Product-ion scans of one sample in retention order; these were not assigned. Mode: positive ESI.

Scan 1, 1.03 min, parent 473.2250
Ion m/z;Rel. Int.
215.1387;100
201.1233;98
229.1187;71
133.0605;36
183.1138;20
246.1460;16
102.0560;15
86.0965;13
231.0973;13
216.1433;12
202.1255;12
345.1311;11
247.1285;10
230.1223;8
156.1027;8
136.0763;8
166.0844;7
211.1018;7
185.1648;7
70.0665;7
346.1364;6
188.0700;6

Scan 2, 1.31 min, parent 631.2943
Ion m/z;Rel. Int.
286.1758;100
197.1288;37
217.0814;34
169.1326;31
189.0875;23
287.1801;22
307.0938;17
346.1242;16
280.1701;10
189.1237;10
443.1751;10
415.2211;8
227.1033;8
209.0916;6
542.2452;6
631.2940;6
289.0810;5
170.1355;5
188.0714;5
198.1326;5
216.0694;5
174.0528;5

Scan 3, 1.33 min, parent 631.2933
Ion m/z;Rel. Int.
286.1757;100
217.0823;40
197.1279;38
169.1337;32
189.0846;25
287.1796;19
189.1215;19
307.0935;16
346.1259;16
415.2181;10
443.1793;9
542.2490;9
198.1309;9
146.0610;7
349.1042;7
280.1670;6
308.0942;6
227.1050;5
209.0919;5
70.0646;4
218.0835;4
170.1380;4

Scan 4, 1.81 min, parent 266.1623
Ion m/z;Rel. Int.
123.0441;100
222.1131;31
112.1110;28
120.0816;18
124.0475;11
137.0577;7
110.0716;6
84.0794;5
165.0549;5

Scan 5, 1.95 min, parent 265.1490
Ion m/z;Rel. Int.
177.0550;100
145.0285;93
117.0344;19
149.0594;17
178.0571;11
146.0323;9
104.0536;5
119.0821;3
144.9983;3
150.0621;3
175.0745;2
158.0731;2
145.0632;2
159.0777;2
172.0900;2

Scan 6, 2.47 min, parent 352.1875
Ion m/z;Rel. Int.
163.0389;100
145.0276;16
135.0440;15
143.1175;10
117.0343;6
164.0399;5
136.0763;5
86.0947;3
165.0566;3

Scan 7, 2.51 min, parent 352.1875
Ion m/z;Rel. Int.
163.0385;100
135.0430;16
145.0285;11
117.0337;5
143.1201;4
136.0746;3
164.0445;3

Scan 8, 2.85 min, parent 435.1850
Ion m/z;Rel. Int.
435.1828;100
136.0758;11
188.0718;6
140.0682;5
235.1461;4
131.0768;4
256.1558;4

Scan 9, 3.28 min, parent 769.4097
Ion m/z;Rel. Int.
344.1819;100
268.1658;47
197.1286;42
426.2351;38
415.2190;31
169.1338;30
611.3403;26
355.1982;23
769.4077;22
256.1295;20
345.1844;17
408.2239;14
612.3427;10
398.2401;9
327.2019;9
427.2371;9
247.1285;8
337.1863;8
269.1697;8
169.0981;8
416.2227;7
198.1312;5

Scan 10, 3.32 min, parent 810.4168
Ion m/z;Rel. Int.
187.1073;100
710.3605;39
710.8595;29
169.0969;24
711.3636;16
141.1018;15
626.3157;15
810.4131;15
201.1239;13
355.1983;13
626.8162;12
173.1289;12
188.1105;11
369.2128;10
280.1663;9
617.3076;9
533.2654;8
526.2498;8
326.1686;7
286.1760;5
227.1024;5
70.0649;5

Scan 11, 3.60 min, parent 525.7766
Ion m/z;Rel. Int.
215.1392;100
249.1604;20
197.1279;20
216.1213;18
136.0763;17
213.1248;17
326.1713;16
169.1309;15
455.2184;14
231.0968;14
120.0784;14
213.1649;12
203.1025;12
209.0885;10
169.0967;10
234.1370;9
327.1740;9
245.1279;9
201.1212;8
279.1360;7
440.2398;7
183.1493;7

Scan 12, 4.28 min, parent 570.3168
Ion m/z;Rel. Int.
528.2666;100
229.1548;94
527.7625;48
457.2051;47
457.7069;47
528.7653;41
185.1641;40
213.1598;40
136.0746;28
520.2892;23
156.0773;19
529.2679;19
337.2231;17
360.1999;16
558.2823;16
458.2115;15
70.0666;15
217.1346;14
366.2172;12
558.7780;12
149.0943;12
519.2578;12

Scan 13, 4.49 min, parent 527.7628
Ion m/z;Rel. Int.
527.7631;100
414.3350;23
165.0894;12
518.7575;9
456.1933;7
97.0272;6
115.0378;6
145.0494;5
137.0967;5
127.0399;5

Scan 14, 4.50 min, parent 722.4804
Ion m/z;Rel. Int.
383.2290;100
286.1755;21
384.2326;16
227.1740;13
199.1806;11
496.3146;7
183.1469;6
211.1450;5
722.4820;5
385.2279;5
308.1997;4
272.1765;3

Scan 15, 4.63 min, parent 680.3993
Ion m/z;Rel. Int.
163.0385;100
620.3813;22
680.3983;21
255.2113;11
164.0410;9
621.3805;8
435.2712;7
145.0308;7
365.1389;5
135.0449;4
273.2237;3
622.3751;3
622.0286;3
147.1143;2
516.2830;2
663.3856;2
677.3320;2
606.3604;2
117.0341;2
515.2808;2
161.1295;2
603.3756;2

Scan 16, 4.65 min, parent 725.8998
Ion m/z;Rel. Int.
245.1127;100
583.3245;22
296.1978;17
624.3693;16
455.2678;14
525.3044;13
606.3649;10
584.3347;10
246.1161;9
342.1831;9
395.2668;8
197.1250;8
355.1579;8
409.2099;7
607.3511;7
555.3279;6
472.2908;6
169.1345;6
217.1317;6
70.0648;5
426.2377;5
625.3739;5

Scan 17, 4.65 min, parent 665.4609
Ion m/z;Rel. Int.
326.2076;100
229.1547;32
622.0270;26
327.2101;26
227.1767;16
199.1807;11
439.2934;9
183.1477;7
211.1455;6
245.1119;6
230.1607;4
86.0964;3
328.2122;3
665.4630;3
340.2556;3
322.2517;3
228.1834;3
440.2861;2
437.3145;2
623.0286;2
195.1150;2

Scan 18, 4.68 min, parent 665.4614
Ion m/z;Rel. Int.
622.0298;100
326.2065;93
229.1545;42
327.2114;28
623.0290;16
227.1788;12
199.1790;11
313.1242;5
437.2970;5
328.2098;5
558.0129;5
163.0431;4

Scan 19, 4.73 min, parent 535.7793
Ion m/z;Rel. Int.
535.7786;100
430.3650;14
527.2740;11
431.3716;9
145.0526;8
457.2055;7
526.7814;6
115.0402;6
138.1266;6
528.2697;6
458.2104;5

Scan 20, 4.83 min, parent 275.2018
Ion m/z;Rel. Int.
153.0183;100
147.0435;33
273.0763;13
119.0492;11
154.0217;7
148.0484;4
123.0436;4
155.0209;2

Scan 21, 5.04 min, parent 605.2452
Ion m/z;Rel. Int.
279.0388;100
389.0407;30
321.0484;30
335.0643;17
280.0425;16
261.0265;14
237.0273;13
467.0767;12
219.0154;9
489.2490;8
85.0306;8
297.0512;7
271.2438;6
407.0432;5
390.0427;5
129.0519;5
163.1485;5
307.0352;4
107.0851;4
149.1299;4
363.0578;4
255.0392;4

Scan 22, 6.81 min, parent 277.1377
Ion m/z;Rel. Int.
184.0736;100
149.0125;45
104.1067;35
131.0004;34
154.9417;31
172.9519;30
198.9684;30
124.9998;28
216.9766;25
136.9298;24
190.9645;24
167.0242;24
180.9588;23
112.9910;13
86.0974;12
228.9736;11
162.9463;10
246.9843;9
139.0294;9
93.0705;7
118.9193;7
156.0360;7

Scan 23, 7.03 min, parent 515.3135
Ion m/z;Rel. Int.
459.2485;100
104.1071;40
313.2730;25
460.2517;16
146.9818;16
478.3304;10
515.3130;6
184.0734;5
86.0960;4
485.7758;4
105.1089;3
479.3310;3
478.2640;3
415.2215;3
314.2779;3
216.9770;2
486.2776;2
449.1967;2
212.0516;2

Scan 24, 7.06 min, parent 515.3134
Ion m/z;Rel. Int.
459.2475;100
104.1068;47
313.2733;25
460.2518;17
146.9801;14
184.0736;11
486.2744;6
478.3298;5
334.9603;5
485.7765;4
216.9752;4
415.2229;4
314.2765;3
515.3184;3
478.2559;3
240.1024;3
105.1094;3
350.1725;2
479.3139;2

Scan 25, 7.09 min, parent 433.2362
Ion m/z;Rel. Int.
337.2737;100
98.9842;15
338.2774;14
155.0099;14
263.2373;11
109.1009;9
95.0864;8
173.0215;7
245.2274;5
81.0697;5
140.0678;5
123.1157;5
147.1183;4
133.1008;4
149.1330;4
119.0848;4
121.1020;4
163.1465;4
135.1166;4
175.1494;3
137.1331;3
161.1329;3

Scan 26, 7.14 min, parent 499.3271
Ion m/z;Rel. Int.
184.0725;100
104.1070;25
496.3398;14
185.0762;12
337.2742;10
497.3426;10
313.2731;9
125.0001;8
97.0295;6
263.2377;6
478.3316;5
95.0852;5
338.2780;4
109.0997;4
133.0995;4
86.0967;3
245.2276;3
479.3403;3
105.1128;3
81.0693;3

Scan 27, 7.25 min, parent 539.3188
Ion m/z;Rel. Int.
539.3197;100
537.3398;26
501.1935;5
242.2824;3

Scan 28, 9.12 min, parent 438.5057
Ion m/z;Rel. Int.
438.5027;100
339.2857;14
338.2733;5

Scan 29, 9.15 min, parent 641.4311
Ion m/z;Rel. Int.
641.4365;100
303.1362;4

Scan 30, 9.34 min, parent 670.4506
Ion m/z;Rel. Int.
670.4551;100
575.5081;17
573.4841;7
667.4050;5
576.5093;5
155.0118;4
668.4009;4
622.0261;4
505.3312;3

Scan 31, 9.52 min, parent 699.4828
Ion m/z;Rel. Int.
699.4757;100
599.5011;31
575.5036;22
577.5170;18
148.9977;11
573.4875;11
337.2744;10
263.2365;10
601.5331;10
600.5139;9
601.4977;7
603.5303;6
576.5141;6
175.1330;6
598.4758;5
109.1005;5
578.5213;5
149.1276;4

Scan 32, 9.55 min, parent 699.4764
Ion m/z;Rel. Int.
699.4769;100
577.5195;19
575.4975;16
599.4999;13
600.5032;11
573.4877;8
389.2478;6
601.5277;5
148.9972;5
263.2372;5
576.4989;4
578.5223;4
574.4944;4
598.4908;4
81.0712;3
99.0852;3
621.4217;3
447.2992;3
313.2794;3
239.2370;3
183.0421;3
175.1340;3

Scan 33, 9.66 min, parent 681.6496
Ion m/z;Rel. Int.
381.3823;100
645.6301;78
646.6320;33
382.3860;30
364.3542;15
647.6258;11
552.5070;10
679.4476;8
365.3638;8
100.1116;7
679.1122;7
663.6389;7
678.7729;6
365.1380;5
664.6456;5
337.1083;5
681.6464;5
679.7717;4
383.3875;3

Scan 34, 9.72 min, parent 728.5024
Ion m/z;Rel. Int.
728.4968;100
603.5355;29
184.0744;15
148.9957;14
601.5108;10
604.5405;9
599.5039;7
725.5002;7
726.5097;6
600.5073;4
605.5430;4
341.3035;4
389.2540;3
505.3242;3
267.2660;3
121.1051;3
155.0133;3
577.5171;3

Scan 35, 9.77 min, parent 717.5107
Ion m/z;Rel. Int.
575.5042;100
576.5025;34
184.0721;14
505.3384;11
621.4197;10
447.2866;10
577.5153;8
175.1344;8
563.3743;8
389.2561;8
117.0900;6
306.2778;6
313.2771;5
506.3342;5
239.2355;4
622.4990;4
157.1235;4
263.2369;4
95.0848;4
203.0550;4
621.4741;3
599.5056;3

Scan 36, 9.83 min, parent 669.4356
Ion m/z;Rel. Int.
669.4300;100
575.5049;31
667.3996;16
646.9299;9
646.4282;7
647.4236;6
576.5112;6
95.0872;5
283.2637;5
261.2195;5
87.0436;5

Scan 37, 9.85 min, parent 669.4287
Ion m/z;Rel. Int.
669.4294;100
575.5039;45
667.4019;20
622.0276;10
646.4207;10
576.5078;10
313.2741;7
261.2226;7
239.2380;5
574.4866;5

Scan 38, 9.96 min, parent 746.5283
Ion m/z;Rel. Int.
603.5351;100
604.5391;39
184.0736;22
605.5416;8
447.2934;8
621.4203;6
117.0898;6
505.3299;6
148.9970;6
306.2801;5
602.5245;5
563.3767;5
679.4579;4
331.2126;4
175.1345;4
267.2684;3
123.1147;3
263.2372;3
680.4651;3
341.3096;3
337.2717;3
233.1750;3

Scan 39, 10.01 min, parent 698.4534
Ion m/z;Rel. Int.
698.4465;100
575.5032;48
597.4859;33
599.5002;32
148.9969;25
577.5212;22
601.5162;18
573.4915;18
598.4941;16
576.5070;15
695.4598;14
600.5019;12
696.4712;11
337.2767;10
263.2393;10
339.2893;9
551.5087;8
313.2764;8
262.2545;7
552.5091;7
675.9546;7
97.0998;6

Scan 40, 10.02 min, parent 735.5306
Ion m/z;Rel. Int.
184.0742;100
474.3845;99
732.8214;76
732.4805;68
498.3784;58
599.5020;54
117.0901;42
591.5379;34
475.3777;29
592.5488;29
589.4448;28
236.1513;27
732.1518;26
575.4999;22
733.1605;21
590.4445;20
606.5587;19

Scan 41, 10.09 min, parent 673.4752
Ion m/z;Rel. Int.
575.5025;100
576.5076;45
551.5036;24
313.2731;20
577.5170;19
573.4886;16
263.2322;16
239.2374;14
123.1149;10
155.0133;9
552.5056;8
109.1009;8
575.4161;7
147.1149;5

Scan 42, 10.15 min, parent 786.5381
Ion m/z;Rel. Int.
184.0732;100
786.5402;83
784.5822;9
185.0774;7
599.5020;6
175.1325;3
505.3306;2
124.9983;2

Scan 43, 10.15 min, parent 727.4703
Ion m/z;Rel. Int.
727.4693;100
603.5338;50
148.9973;34
599.5023;23
604.5320;18
725.5073;16
601.5193;10
704.4664;9
341.3121;8
577.5176;7
600.4979;6
602.5186;5
605.5432;5
705.4675;5
724.4968;5
183.0388;5
184.0754;5
533.3383;4
337.2688;4
167.0104;4
598.4855;4
267.2657;3

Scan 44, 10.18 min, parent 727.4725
Ion m/z;Rel. Int.
727.4714;100
603.5353;53
599.5005;37
148.9978;34
604.5391;26
725.5142;23
600.5086;15
601.5211;13
337.2722;12
724.5014;11
577.5160;10
184.0748;9
598.4882;7
602.5268;6
95.0875;6
263.2384;6
339.2950;6
578.5248;6
121.0960;5
183.0413;5
123.1236;4
137.1323;4

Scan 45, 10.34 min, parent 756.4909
Ion m/z;Rel. Int.
184.0726;100
756.4915;71
631.5652;10
575.4976;8
185.0763;7
603.5352;5
632.5777;5
629.5489;4
263.2372;3
733.9977;3
627.5321;3
617.5438;3
148.9959;3
576.5014;3
87.0435;3
604.5328;3
591.3624;3
754.5493;2
628.5317;2
417.2534;2
200.1175;2
183.0408;2

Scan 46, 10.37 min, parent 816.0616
Ion m/z;Rel. Int.
816.0631;100
814.5529;9
184.0728;7
687.6357;6
186.1261;4
688.6349;4
563.3788;3
337.1001;3
117.0902;3
505.3323;3
621.4153;2
737.4888;2
447.2926;2
631.5643;2
679.4518;2
157.1254;2
575.4991;2
622.4156;1
671.5892;1
157.1033;1
337.2756;1
390.2580;1

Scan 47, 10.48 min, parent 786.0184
Ion m/z;Rel. Int.
184.0728;100
786.0151;80
185.0748;5
599.5029;5
762.5137;5
763.0115;4
603.5295;3
475.2780;3
707.4529;3
87.0447;2
359.2052;2
207.9962;2

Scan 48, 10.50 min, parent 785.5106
Ion m/z;Rel. Int.
785.5137;100
184.0735;85
185.0746;6
200.1222;4
603.5392;4
763.0115;3
762.5122;3
591.3790;3
599.5034;3
533.3286;3
475.2869;3
417.2497;3
601.5319;3
765.5064;2
707.4517;2
418.2532;2
764.0140;2
727.1486;2
87.0431;2
649.4131;2
726.8300;2
782.5747;2

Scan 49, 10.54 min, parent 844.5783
Ion m/z;Rel. Int.
844.5812;100
117.0907;4
679.4695;4
389.2510;3
621.4213;3
447.2923;3
505.3407;3
795.5325;2
737.5004;2
371.2417;2
331.2029;2
233.1681;2
175.1335;2
203.0532;2
675.5521;2
157.0966;1
563.3856;1
158.1262;1

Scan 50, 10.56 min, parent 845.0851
Ion m/z;Rel. Int.
845.0825;100
843.5674;16
175.1336;3
621.4163;3
563.3730;3
117.0899;3
447.2884;3
715.6589;2
679.4594;2
389.2520;2
505.3329;2
675.5468;2
737.4952;2
233.1807;2
99.0786;2
603.5369;2
186.1263;2
738.5007;2
448.3003;1
795.5371;1
244.1648;1
337.0941;1

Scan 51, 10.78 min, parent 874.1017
Ion m/z;Rel. Int.
874.1031;100
872.5896;8
621.4194;5
117.0885;3
563.3900;3
795.5455;3
505.3254;3
233.1762;3
157.1051;2
737.5052;2
186.1224;2
679.4641;2
687.6252;2
157.1219;2
175.1307;2
389.2551;2
796.5575;2
680.4570;2
447.3213;2
854.5825;2
118.0903;1

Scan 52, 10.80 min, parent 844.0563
Ion m/z;Rel. Int.
844.0549;100
591.3727;5
675.5547;5
475.2887;3
707.4430;3
533.3246;3
87.0436;3
649.4041;3
81.0333;2
200.1192;2
676.5596;2
820.5483;2
417.2440;2
823.5214;2
841.0875;2
715.6483;2
841.6014;2
599.5045;2
822.0483;2
842.0814;2
203.1272;1
821.0543;1

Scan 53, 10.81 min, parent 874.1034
Ion m/z;Rel. Int.
874.1025;100
872.5903;7
621.4213;4
505.3357;4
679.4606;3
175.1301;3
186.1222;3
844.0634;3
447.2883;3
233.1763;2
738.5023;2
563.3748;2
737.4958;2
389.2511;2
853.5765;2
157.1021;2

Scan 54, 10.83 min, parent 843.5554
Ion m/z;Rel. Int.
843.5541;100
533.3303;4
649.4130;4
417.2454;3
87.0404;3
715.6584;3
675.5449;3
591.3700;3
475.2890;2
765.5031;2
824.5357;2
117.0910;2
200.1206;2
337.1046;2
676.5631;2
689.4454;2
823.5439;2
203.1294;2
359.2047;2

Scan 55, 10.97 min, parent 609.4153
Ion m/z;Rel. Int.
609.4106;100
203.0550;7
117.0885;5
282.2746;5
607.5300;4

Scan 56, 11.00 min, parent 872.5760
Ion m/z;Rel. Int.
872.5763;100
87.0425;6
475.2817;4
870.0871;4
707.4573;4
649.4212;4
591.3680;4
823.5132;3
870.5969;3
765.5045;3
592.3737;3
702.5856;3
157.1224;3
533.3236;3
708.4559;3
650.4305;3
824.5417;3
849.5830;2
534.3412;2
701.5854;2
319.2061;2
814.5380;2

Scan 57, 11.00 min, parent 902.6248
Ion m/z;Rel. Int.
902.6241;100
117.0901;5
505.3273;4
679.4659;4
157.1212;3
621.4090;3
737.5043;3
447.2940;3
563.3765;3
389.2548;2
215.1427;2
796.5521;2
186.1271;2
738.5154;2
795.5283;2
99.0795;2
739.5145;2
853.5970;2
235.1608;2
293.1978;2

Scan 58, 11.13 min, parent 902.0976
Ion m/z;Rel. Int.
902.0983;100
649.4086;4
533.3300;4
200.1211;4
707.4488;4
765.4946;4
87.0438;3
475.2840;3
157.1245;3
881.5797;3
417.2433;3
261.1702;2
708.4496;2
591.3829;2
878.6115;2
206.1350;2
823.5729;2
899.1175;2
900.1205;2
650.4144;2
399.2346;2
476.2890;2

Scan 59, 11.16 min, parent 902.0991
Ion m/z;Rel. Int.
902.0982;100
591.3732;5
475.2865;5
533.3308;4
899.6133;4
200.1237;4
649.4173;4
117.0894;3
417.2480;3
707.4423;3
650.4233;3
87.0447;3
881.5778;3
157.1227;3
708.4594;2
900.1442;2
765.5135;2
229.1394;2
823.5273;2
899.0856;2
649.3732;2
879.0941;2

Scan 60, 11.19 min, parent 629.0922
Ion m/z;Rel. Int.
629.0942;100
505.3311;6
626.3214;5
621.4045;4
503.3092;4
447.2878;4

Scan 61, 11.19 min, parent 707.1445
Ion m/z;Rel. Int.
707.1425;100
578.5187;21
577.5160;18
579.5291;10
203.0524;9
705.5037;6
438.2743;6
99.0825;6
410.2584;6
291.2318;6
468.7987;5

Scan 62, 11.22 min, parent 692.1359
Ion m/z;Rel. Int.
692.1335;100
575.5020;12
597.4885;11
551.5010;9
389.2505;7
599.4962;6

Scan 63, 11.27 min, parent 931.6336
Ion m/z;Rel. Int.
931.6385;100
175.1338;4
505.3428;3
795.5348;3
873.7029;3
737.5013;3
87.0454;3
649.4160;3
115.0748;3
591.3676;3
157.1086;3
928.6476;2
679.4542;2
853.5909;2
186.1219;2
621.4208;2
707.4463;2
823.5388;2
796.5582;2
389.2468;2

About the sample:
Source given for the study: food metagenome
Mass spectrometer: maXis
Preparation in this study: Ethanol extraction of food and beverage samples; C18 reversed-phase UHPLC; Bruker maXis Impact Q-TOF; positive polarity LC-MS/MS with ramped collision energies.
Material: food and beverage
Method: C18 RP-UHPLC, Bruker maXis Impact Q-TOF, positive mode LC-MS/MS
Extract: ethanol
Data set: Global Foodomics dataset 3500
Repository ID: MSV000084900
